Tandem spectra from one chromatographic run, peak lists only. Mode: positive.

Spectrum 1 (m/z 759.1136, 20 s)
{121.063, 33},{138.089, 13},{622.029, 100},{623.032, 14}

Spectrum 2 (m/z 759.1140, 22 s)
{121.063, 37},{138.090, 13},{622.029, 100},{623.031, 13}

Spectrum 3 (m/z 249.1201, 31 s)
{72.079, 6},{89.038, 5},{107.046, 5},{117.032, 18},{123.042, 8},{135.042, 40},{145.027, 30},{163.037, 100},{164.040, 6}

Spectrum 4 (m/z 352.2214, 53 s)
{100.075, 7},{117.030, 6},{123.042, 22},{124.047, 5},{134.058, 6},{145.030, 9},{162.053, 39},{163.037, 27},{165.053, 22},{181.081, 8},{222.111, 100},{334.211, 8},{352.218, 19}

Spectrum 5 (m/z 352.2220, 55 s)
{117.032, 8},{123.043, 25},{135.042, 18},{145.026, 14},{162.053, 21},{163.037, 100},{164.042, 5},{165.054, 21},{222.111, 83},{223.112, 15},{352.220, 16}

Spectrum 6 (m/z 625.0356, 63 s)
{477.988, 4},{540.005, 13},{622.029, 100},{623.032, 19}

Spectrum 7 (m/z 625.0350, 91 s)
{477.989, 5},{540.006, 12},{558.016, 4},{622.029, 100},{623.032, 18}

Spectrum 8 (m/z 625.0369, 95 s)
{477.989, 5},{540.005, 11},{622.029, 100},{623.032, 19}

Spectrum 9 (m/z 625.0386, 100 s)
{477.989, 4},{540.005, 12},{622.028, 100},{623.032, 18}

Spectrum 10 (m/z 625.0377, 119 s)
{477.988, 4},{540.006, 11},{622.029, 100},{623.032, 19}

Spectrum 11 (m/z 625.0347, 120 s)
{477.989, 5},{540.005, 11},{622.029, 100},{623.032, 18}

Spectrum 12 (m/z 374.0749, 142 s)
{135.043, 10},{145.026, 12},{163.037, 100},{164.040, 9},{218.994, 4},{237.004, 4}

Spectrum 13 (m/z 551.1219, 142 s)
{135.041, 7},{145.026, 7},{163.037, 100},{164.041, 9},{237.007, 6},{255.021, 6},{377.083, 8},{393.049, 11},{411.058, 11},{429.066, 10}

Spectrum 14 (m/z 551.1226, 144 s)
{135.043, 5},{145.026, 7},{163.037, 100},{164.041, 8},{213.004, 5},{377.082, 8},{387.056, 4},{393.049, 10},{405.068, 5},{411.057, 12},{429.066, 10}

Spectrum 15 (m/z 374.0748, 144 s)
{117.032, 7},{124.990, 5},{135.042, 13},{145.027, 14},{163.037, 100},{164.041, 10},{218.995, 6},{237.006, 9},{255.017, 5},{273.027, 8}

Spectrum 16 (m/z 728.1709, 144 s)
{163.037, 30},{377.083, 100},{378.086, 13}

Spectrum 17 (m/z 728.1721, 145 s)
{163.037, 34},{355.100, 4},{377.083, 100},{378.086, 13}

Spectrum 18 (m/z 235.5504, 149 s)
{89.037, 18},{107.047, 7},{117.030, 12},{124.989, 19},{135.042, 44},{135.079, 8},{139.005, 7},{143.001, 6},{145.025, 19},{163.038, 100},{164.041, 15},{167.002, 15},{176.984, 12},{213.003, 16},{218.997, 5},{231.017, 14}

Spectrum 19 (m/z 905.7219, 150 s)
{163.037, 100},{164.040, 6},{374.076, 60},{375.078, 6},{551.123, 32},{551.624, 19},{552.125, 10},{585.113, 17},{586.117, 5},{747.144, 21},{748.148, 8}

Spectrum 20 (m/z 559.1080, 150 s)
{135.044, 6},{145.027, 10},{163.037, 100},{164.041, 6},{302.996, 6},{330.994, 6},{363.018, 5},{377.082, 17},{378.990, 9},{379.985, 5},{409.023, 11}

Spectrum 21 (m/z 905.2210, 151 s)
{163.037, 100},{164.041, 12},{374.076, 57},{375.073, 6},{393.050, 5},{411.059, 8},{429.067, 5},{551.123, 27},{551.627, 15},{552.129, 7},{585.116, 18},{586.112, 5},{747.149, 26},{748.150, 11}

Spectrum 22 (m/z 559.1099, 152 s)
{135.042, 7},{145.026, 9},{163.037, 100},{164.039, 14},{363.023, 4},{377.083, 31},{378.984, 7},{391.013, 8},{409.021, 12}

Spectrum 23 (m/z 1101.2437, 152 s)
{163.039, 25},{377.082, 63},{378.085, 15},{393.054, 12},{399.066, 44},{411.069, 6},{474.063, 8},{480.073, 9},{555.077, 10},{567.099, 10},{570.100, 56},{570.597, 40},{571.103, 11},{571.600, 7},{572.097, 6},{573.093, 11},{579.101, 19},{591.103, 6},{747.144, 100},{747.640, 21},{748.144, 35},{769.129, 19}

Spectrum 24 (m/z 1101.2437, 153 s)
{163.036, 18},{377.081, 48},{378.088, 8},{393.052, 12},{399.064, 49},{411.067, 12},{429.063, 7},{549.098, 10},{570.095, 48},{570.602, 16},{571.102, 15},{571.591, 6},{573.091, 6},{579.098, 7},{579.596, 5},{591.109, 4},{747.145, 100},{747.646, 19},{748.147, 22},{749.149, 9},{769.128, 13},{770.134, 6}

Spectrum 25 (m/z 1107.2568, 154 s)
{163.038, 12},{377.083, 34},{378.088, 8},{399.065, 100},{400.068, 19},{401.073, 6},{578.083, 7},{769.131, 7},{770.135, 6},{775.142, 4}

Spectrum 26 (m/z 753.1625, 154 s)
{163.038, 22},{225.014, 5},{343.040, 4},{377.082, 8},{379.059, 8},{399.065, 100},{400.063, 13},{622.025, 6}

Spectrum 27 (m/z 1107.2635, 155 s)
{163.038, 7},{377.084, 32},{378.084, 8},{399.066, 100},{400.067, 19},{769.129, 7},{770.136, 4},{775.138, 4}

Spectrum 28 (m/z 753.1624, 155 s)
{163.037, 19},{219.029, 4},{377.079, 12},{379.057, 5},{399.064, 100},{400.067, 14}

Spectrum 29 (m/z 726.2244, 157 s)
{163.037, 68},{164.041, 8},{355.100, 10},{377.083, 100}

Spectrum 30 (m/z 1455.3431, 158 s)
{163.036, 9},{377.084, 91},{378.087, 20},{399.066, 86},{400.063, 6},{567.102, 5},{570.588, 5},{747.147, 100},{747.671, 7},{748.148, 35},{749.162, 13},{753.115, 5},{753.160, 12},{769.129, 10},{1123.210, 6},{1124.223, 4}

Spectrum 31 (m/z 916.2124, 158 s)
{163.037, 15},{295.110, 6},{295.153, 4},{377.084, 100},{378.084, 12},{399.059, 8},{400.072, 6},{549.096, 4},{571.058, 7},{573.105, 5},{747.145, 42},{748.151, 18}

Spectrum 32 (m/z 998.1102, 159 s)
{163.036, 9},{377.084, 100},{378.086, 17},{399.066, 11},{644.009, 5},{769.129, 4}

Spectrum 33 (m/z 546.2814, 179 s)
{129.136, 7},{323.090, 7},{400.174, 25},{401.180, 8},{425.165, 5},{426.154, 47},{427.157, 10},{443.181, 9},{444.183, 4},{497.232, 17},{498.228, 7},{514.254, 100},{515.255, 36},{516.262, 5}

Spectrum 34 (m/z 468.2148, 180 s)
{123.042, 7},{165.053, 10},{222.111, 100},{269.043, 13},{379.126, 5},{382.124, 5},{397.138, 5},{453.207, 4},{468.212, 15}

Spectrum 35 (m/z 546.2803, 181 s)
{129.136, 6},{323.091, 6},{400.175, 28},{401.177, 8},{425.170, 6},{426.155, 52},{427.157, 14},{443.181, 8},{497.227, 19},{498.232, 7},{514.255, 100},{515.257, 30},{516.258, 7}

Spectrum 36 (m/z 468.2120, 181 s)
{112.075, 5},{112.110, 11},{123.042, 9},{129.136, 8},{165.055, 9},{183.150, 5},{200.175, 9},{222.111, 100},{223.117, 4},{269.044, 52},{270.044, 7},{295.055, 5},{323.054, 11},{354.136, 5},{379.127, 12},{380.108, 10},{397.137, 20},{398.146, 5},{450.197, 5},{451.186, 5},{468.214, 46}

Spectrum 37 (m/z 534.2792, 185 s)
{163.035, 10},{165.055, 7},{167.068, 5},{179.030, 18},{200.989, 6},{207.067, 5},{209.076, 5},{218.993, 6},{222.112, 100},{223.116, 11},{310.210, 15},{311.215, 5},{319.062, 5},{336.189, 15},{337.197, 5},{377.080, 16},{378.085, 7},{516.267, 46},{517.269, 16},{532.253, 8},{534.281, 13}

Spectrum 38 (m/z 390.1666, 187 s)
{84.043, 16},{112.037, 6},{123.043, 58},{130.048, 28},{155.116, 6},{163.038, 10},{165.054, 18},{179.015, 69},{195.011, 6},{203.015, 10},{221.023, 7},{222.111, 100},{223.116, 14},{236.128, 5},{252.067, 7},{254.083, 5},{278.084, 12},{293.185, 8},{310.210, 28},{336.190, 5},{349.155, 5},{366.183, 15}

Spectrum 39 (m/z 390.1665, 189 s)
{84.043, 9},{100.075, 7},{112.039, 9},{123.042, 36},{124.045, 6},{130.048, 18},{145.024, 7},{163.038, 42},{165.054, 23},{166.055, 9},{175.035, 7},{179.013, 62},{203.013, 9},{222.110, 100},{223.114, 10},{252.066, 13},{254.081, 10},{278.083, 7},{293.182, 14},{310.209, 13},{366.186, 10},{368.159, 7}

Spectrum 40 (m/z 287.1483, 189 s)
{72.080, 10},{112.111, 5},{119.048, 5},{123.043, 100},{123.078, 5},{124.047, 5},{155.117, 6},{163.034, 5},{177.064, 5},{178.046, 15},{180.066, 7},{190.085, 5},{191.081, 6},{202.085, 8},{218.079, 43},{246.076, 15}

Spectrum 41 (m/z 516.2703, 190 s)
{112.110, 16},{129.133, 7},{147.041, 8},{155.116, 10},{221.124, 14},{222.110, 29},{257.080, 9},{258.082, 11},{267.120, 6},{292.197, 9},{356.147, 26},{357.155, 11},{382.127, 12},{383.129, 9},{399.155, 9},{453.206, 17},{468.208, 9},{470.227, 100},{471.229, 39},{513.313, 12},{514.246, 9},{514.307, 15}

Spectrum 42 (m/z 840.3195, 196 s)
{630.246, 8},{804.300, 9},{822.311, 100},{823.314, 56},{824.313, 11},{838.305, 6},{840.320, 83}

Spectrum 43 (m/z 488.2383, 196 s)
{123.044, 16},{163.037, 7},{165.052, 10},{220.093, 6},{221.099, 7},{222.110, 100},{223.114, 19},{236.089, 13},{251.136, 6},{293.185, 9},{307.165, 5},{411.172, 5},{424.156, 5},{441.224, 6},{469.240, 12},{470.234, 5},{477.220, 8},{480.215, 10},{484.230, 5},{486.225, 7},{486.727, 6},{488.237, 47}

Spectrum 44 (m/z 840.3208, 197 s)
{630.249, 6},{648.258, 9},{776.296, 5},{804.300, 9},{822.310, 100},{823.313, 68},{824.315, 14},{840.319, 96}

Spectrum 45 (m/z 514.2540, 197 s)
{123.041, 7},{129.136, 10},{163.035, 10},{179.031, 11},{220.098, 11},{222.111, 12},{234.111, 6},{264.123, 16},{265.122, 5},{267.121, 6},{278.135, 9},{323.091, 13},{324.097, 6},{327.081, 7},{356.150, 6},{382.126, 9},{399.155, 5},{400.174, 5},{470.230, 17},{497.228, 11},{512.238, 14},{514.255, 100}

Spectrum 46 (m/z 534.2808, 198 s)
{155.116, 14},{165.050, 6},{179.034, 10},{207.060, 16},{222.112, 32},{236.125, 9},{264.120, 61},{265.121, 12},{279.116, 6},{280.119, 6},{282.132, 21},{310.209, 37},{311.220, 9},{335.197, 6},{496.242, 19},{514.258, 14},{515.249, 6},{516.268, 100},{517.274, 52},{518.276, 15},{532.303, 5},{534.280, 29}

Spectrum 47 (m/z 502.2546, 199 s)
{70.066, 5},{123.043, 12},{155.116, 24},{165.052, 14},{172.143, 8},{178.027, 8},{193.048, 43},{194.053, 8},{218.078, 7},{222.110, 100},{223.114, 16},{236.127, 18},{250.106, 37},{251.117, 5},{252.124, 9},{264.120, 5},{291.170, 5},{293.186, 12},{310.211, 39},{311.214, 12},{336.186, 11},{502.253, 79}

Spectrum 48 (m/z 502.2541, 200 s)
{123.043, 8},{155.117, 7},{165.053, 10},{193.048, 17},{222.111, 100},{223.114, 16},{250.107, 5},{293.186, 7},{310.211, 8},{321.178, 5},{336.191, 6},{485.223, 4},{502.254, 27}

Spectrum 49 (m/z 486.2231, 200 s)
{123.041, 11},{155.115, 15},{163.037, 32},{220.096, 24},{221.104, 23},{222.110, 100},{223.110, 18},{234.109, 17},{291.166, 14},{306.096, 15},{441.227, 31},{441.727, 13},{449.726, 17},{455.222, 14},{455.720, 16},{456.230, 12},{464.735, 11},{469.243, 48},{470.245, 14},{477.721, 16},{484.209, 12},{486.222, 30}

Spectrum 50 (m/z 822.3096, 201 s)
{222.110, 2},{293.185, 2},{360.079, 2},{469.128, 3},{544.130, 2},{562.203, 2},{595.220, 2},{612.233, 11},{613.228, 4},{614.233, 2},{622.024, 2},{629.266, 3},{630.248, 8},{631.255, 4},{632.265, 2},{648.260, 2},{776.312, 4},{777.300, 2},{804.302, 13},{805.294, 5},{806.313, 6},{822.311, 100}

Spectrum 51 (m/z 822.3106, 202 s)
{222.110, 3},{360.087, 6},{362.099, 3},{469.136, 4},{612.236, 8},{613.241, 5},{622.025, 3},{629.255, 3},{630.246, 10},{631.250, 3},{632.257, 6},{633.256, 3},{634.265, 3},{647.267, 3},{776.300, 6},{777.315, 3},{778.329, 3},{804.310, 15},{805.293, 6},{806.305, 4},{820.276, 3},{822.312, 100}

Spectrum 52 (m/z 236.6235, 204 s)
{89.037, 11},{112.111, 5},{117.032, 25},{123.042, 100},{124.046, 6},{135.042, 32},{136.046, 5},{145.026, 27},{163.037, 85},{164.040, 6},{165.053, 10},{222.110, 13}

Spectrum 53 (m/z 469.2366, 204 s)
{123.042, 7},{163.037, 44},{165.053, 9},{222.111, 100},{223.114, 8},{234.111, 11},{239.137, 4},{293.184, 15},{310.211, 16}

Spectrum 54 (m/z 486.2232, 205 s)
{123.043, 27},{163.038, 46},{165.053, 20},{220.094, 20},{221.099, 15},{222.112, 100},{232.096, 33},{234.111, 22},{236.128, 23},{248.091, 14},{261.102, 15},{262.107, 26},{291.169, 38},{306.096, 52},{441.224, 23},{449.228, 20},{455.223, 29},{455.723, 20},{464.227, 27},{464.727, 23},{477.223, 20},{486.223, 61}

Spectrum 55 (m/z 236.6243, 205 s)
{89.037, 14},{107.047, 5},{117.032, 23},{118.035, 4},{119.047, 5},{123.042, 100},{124.047, 11},{135.042, 52},{145.027, 18},{163.037, 96},{165.051, 8},{222.112, 5}

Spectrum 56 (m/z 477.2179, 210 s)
{84.080, 15},{99.065, 23},{163.037, 20},{165.054, 13},{220.097, 12},{221.103, 34},{222.111, 100},{223.113, 21},{236.129, 15},{293.187, 10},{402.656, 17},{403.165, 14},{411.172, 28},{411.673, 17},{446.705, 18},{447.211, 27},{455.222, 77},{455.724, 73},{456.226, 21},{469.208, 20},{474.257, 23},{477.219, 14}

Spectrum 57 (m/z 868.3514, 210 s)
{222.111, 6},{291.171, 8},{310.211, 4},{321.041, 4},{349.069, 9},{424.138, 5},{442.143, 3},{466.197, 5},{470.227, 3},{513.224, 4},{616.204, 5},{656.265, 4},{658.275, 11},{659.270, 3},{676.286, 6},{694.305, 3},{822.313, 7},{823.323, 3},{850.342, 17},{851.341, 14},{866.331, 6},{868.353, 100}

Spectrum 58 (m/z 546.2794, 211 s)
{129.137, 5},{155.115, 8},{323.089, 10},{348.188, 6},{400.175, 25},{401.178, 6},{425.167, 4},{426.154, 38},{427.157, 12},{443.180, 7},{497.228, 17},{498.243, 4},{514.255, 100},{515.256, 39},{516.261, 9}

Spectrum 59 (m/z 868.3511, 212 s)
{222.112, 20},{291.168, 6},{293.186, 15},{294.191, 3},{310.212, 6},{321.038, 8},{349.070, 8},{350.075, 4},{424.137, 5},{513.227, 7},{630.246, 4},{658.277, 16},{659.278, 8},{676.292, 11},{694.286, 3},{822.322, 7},{824.326, 3},{850.341, 28},{851.344, 12},{852.342, 4},{866.342, 3},{868.351, 100}

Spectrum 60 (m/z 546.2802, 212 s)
{112.109, 6},{129.136, 10},{155.116, 14},{172.143, 9},{323.091, 5},{325.108, 6},{341.096, 4},{400.175, 8},{401.177, 4},{426.154, 14},{497.230, 12},{498.234, 4},{514.254, 100},{515.256, 30}

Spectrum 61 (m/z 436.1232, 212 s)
{106.027, 8},{123.042, 13},{124.038, 15},{137.060, 4},{151.037, 100},{152.041, 15},{163.037, 10},{169.047, 8},{222.112, 12},{265.054, 5},{309.072, 10},{321.035, 15},{349.067, 4},{408.145, 4}

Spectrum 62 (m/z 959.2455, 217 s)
{303.049, 7},{304.049, 5},{325.029, 5},{344.052, 4},{477.138, 8},{478.140, 5},{487.070, 8},{505.096, 26},{516.269, 13},{517.273, 5},{554.211, 8},{779.186, 18},{780.179, 5},{941.233, 23},{942.241, 11},{959.247, 100}

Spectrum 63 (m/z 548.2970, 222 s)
{155.115, 11},{165.055, 9},{172.143, 7},{179.032, 56},{180.033, 6},{207.063, 20},{222.111, 89},{223.113, 11},{236.126, 5},{239.137, 10},{264.120, 21},{293.185, 31},{294.187, 8},{310.211, 93},{311.213, 22},{336.191, 31},{337.188, 7},{513.245, 6},{514.252, 8},{516.271, 100},{517.272, 29},{548.299, 5}

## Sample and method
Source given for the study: food metagenome
Instrument: maXis
Sample: material: not entered; method: C18 reverse phase UHPLC, ESI positive, Bruker maXis impact HD
Dataset: GFOP - Food - Beverage - Data set 1
